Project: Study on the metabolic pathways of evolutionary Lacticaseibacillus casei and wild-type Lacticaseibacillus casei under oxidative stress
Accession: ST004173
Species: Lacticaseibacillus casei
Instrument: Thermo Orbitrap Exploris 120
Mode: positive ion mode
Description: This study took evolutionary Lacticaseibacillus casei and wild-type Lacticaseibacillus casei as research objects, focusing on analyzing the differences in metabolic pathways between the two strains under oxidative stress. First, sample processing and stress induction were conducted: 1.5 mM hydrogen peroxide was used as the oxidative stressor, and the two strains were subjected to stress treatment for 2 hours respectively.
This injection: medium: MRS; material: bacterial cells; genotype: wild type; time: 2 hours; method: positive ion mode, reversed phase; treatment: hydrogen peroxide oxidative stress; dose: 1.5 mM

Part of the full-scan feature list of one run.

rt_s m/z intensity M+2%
230 81.1600 2.3e6 -
230 82.1059 2.3e6 -
230 80.2698 2.1e6 -
230 391.2434 1.4e7 -
230 553.3383 7.6e6 -
230 513.3196 5.5e6 -
230 408.2696 5.4e6 -
230 492.6344 5.0e6 -
230 732.4116 4.9e6 -
230 498.3099 2.5e6 -
230 467.6109 2.3e6 -
230 769.8908 2.3e6 -
230 540.3754 2.2e6 -
230 636.4195 2.1e6 -
231 536.3113 1.3e7 -
231 494.3019 1.3e7 -
231 502.8140 1.2e7 -
231 511.3273 1.1e7 -
231 762.9387 9.7e6 -
231 544.8246 9.1e6 -
231 507.3096 6.9e6 -
231 82.6042 4.8e6 -
231 692.7429 3.6e6 -
231 82.6600 3.4e6 -
231 71.1532 2.7e6 -
231 676.7233 2.4e6 -
231 83.5501 2.2e6 -
231 651.3680 2.2e6 -
231 754.4255 5.3e6 -
231 736.7680 4.4e6 -
231 691.7335 3.2e6 -
231 84.4961 3.0e6 -
231 722.7625 2.6e6 -
231 529.6470 2.0e6 -
231 413.2564 1.1e7 -
231 455.2666 8.1e6 -
231 421.7697 8.1e6 -
231 463.7799 7.7e6 -
231 559.3318 7.6e6 -
231 722.0932 5.1e6 -
231 659.8813 3.1e6 -
231 673.3804 2.6e6 -
232 784.9519 8.6e6 -
232 533.3404 8.3e6 -
232 524.8271 8.3e6 -
232 558.3255 7.0e6 -
232 512.9853 6.3e6 -
232 566.8376 5.5e6 -
232 83.0604 4.5e6 -
232 681.8946 4.1e6 -
232 842.5318 3.7e6 -
232 575.8503 3.4e6 -
232 776.4361 3.4e6 -
232 73.5992 2.6e6 -
232 85.0501 2.6e6 -
232 86.9420 2.2e6 -
232 85.1059 2.1e6 -
232 521.9851 1.1e7 -
232 527.6608 8.0e6 -
232 516.8151 4.8e6 -
232 430.2826 4.6e6 -
232 766.1190 4.0e6 -
232 543.9884 3.2e6 -
232 76.0451 2.2e6 -
232 798.4536 2.1e6 -
232 704.9101 2.0e6 -
232 456.6042 2.0e6 -
232 806.9644 6.2e6 -
232 477.2788 5.3e6 -
232 598.8736 3.2e6 -
232 766.7883 2.8e6 -
232 721.0842 2.4e6 -
232 735.7594 2.3e6 -
232 538.6458 2.1e6 -
232 695.3928 2.0e6 -
232 536.6606 1.0e7 -
232 551.3361 9.8e6 -
232 435.2698 7.3e6 -
232 546.8403 6.1e6 -
232 485.7933 5.5e6 -
232 581.3444 5.4e6 -
232 443.7829 5.4e6 -
232 555.3538 5.3e6 -
232 452.2957 4.6e6 -
232 703.9077 4.4e6 -
232 582.2192 3.3e6 -
232 558.6637 3.2e6 -
232 691.3992 3.1e6 -
232 706.7438 2.0e6 -
232 706.0747 1.9e6 -
233 817.9872 1.3e7 -
233 542.3363 1.0e7 -
233 538.3301 5.6e6 -
233 557.6805 5.4e6 -
233 780.7948 3.5e6 -
233 580.3370 3.2e6 -
233 597.3642 2.6e6 -
233 598.3717 2.6e6 -
233 886.5585 2.2e6 -
233 406.2484 2.2e6 -
233 603.3585 7.8e6 -
233 828.9770 4.8e6 -
233 611.8705 3.2e6 -
233 537.3296 2.6e6 -
233 476.9554 2.4e6 -
233 589.8588 2.1e6 -
233 735.4247 2.1e6 -
233 720.7502 2.1e6 -
233 750.1008 2.0e6 -
233 736.9428 1.4e7 -
233 840.0001 1.2e7 -
233 471.2797 5.4e6 -
233 725.9207 5.3e6 -
233 465.7960 4.4e6 -
233 620.3861 4.1e6 -
233 457.2839 4.1e6 -
233 795.4710 4.1e6 -
233 568.8533 4.1e6 -
233 499.2929 3.7e6 -
233 850.9899 3.5e6 -
233 474.3091 3.4e6 -
233 507.8064 2.9e6 -
233 544.3221 2.7e6 -
233 810.1450 2.1e6 -
233 765.1105 2.1e6 -
233 552.9876 1.9e6 -
234 870.5264 1.4e7 -
234 571.6869 1.2e7 -
234 557.0115 1.2e7 -
234 284.1392 9.8e6 -
234 853.5004 8.8e6 -
234 625.3705 8.5e6 -
234 485.9552 8.3e6 -
234 566.0113 8.0e6 -
234 577.3665 5.7e6 -
234 642.9011 3.9e6 -
234 581.6950 2.0e6 -
234 824.8215 1.9e6 -
234 586.3625 1.1e7 -
234 575.0114 1.0e7 -
234 580.6867 6.8e6 -
234 862.0135 6.3e6 -
234 747.9338 5.2e6 -
234 491.6308 3.5e6 -
234 573.3383 3.1e6 -
234 873.0040 2.5e6 -
234 560.8410 2.4e6 -
234 500.6306 1.1e7 -
234 758.9560 1.0e7 -
234 647.3849 6.8e6 -
234 599.3809 3.7e6 -
234 769.9468 3.4e6 -
234 511.9816 3.4e6 -
234 884.0262 2.9e6 -
234 906.5476 2.7e6 -
234 590.8671 2.6e6 -
234 602.0409 2.2e6 -
234 589.6871 8.4e6 -
234 892.5400 8.3e6 -
234 642.3996 5.1e6 -
234 595.3626 4.9e6 -
234 506.3061 4.1e6 -
234 496.3221 3.6e6 -
234 875.5139 3.6e6 -
234 588.0146 3.5e6 -
234 517.6573 3.2e6 -
234 582.3547 3.2e6 -
234 479.2970 2.3e6 -
235 515.3060 1.2e7 -
235 772.4559 1.0e7 -
235 598.6866 1.0e7 -
235 601.0378 9.4e6 -
235 780.9690 6.5e6 -
235 889.4816 6.3e6 -
235 664.4126 6.1e6 -
235 655.8892 4.0e6 -
235 610.0377 3.7e6 -
235 791.9599 2.6e6 -
235 502.9818 2.5e6 -
235 617.3645 2.5e6 -
235 602.6895 2.1e6 -
235 615.7132 8.8e6 -
235 794.4689 8.0e6 -
235 604.3632 6.4e6 -
235 532.3327 5.5e6 -
235 914.5527 4.6e6 -
235 520.9816 4.3e6 -
235 526.6577 3.1e6 -
235 621.3923 2.7e6 -
235 897.5269 2.3e6 -
235 488.3067 2.2e6 -
235 612.8808 2.0e6 -
235 487.8095 2.0e6 -
235 529.9815 9.6e6 -
235 686.4260 7.4e6 -
235 613.3598 7.0e6 -
235 669.3979 6.8e6 -
235 802.9818 4.5e6 -
235 936.5663 3.0e6 -
235 541.3328 2.9e6 -
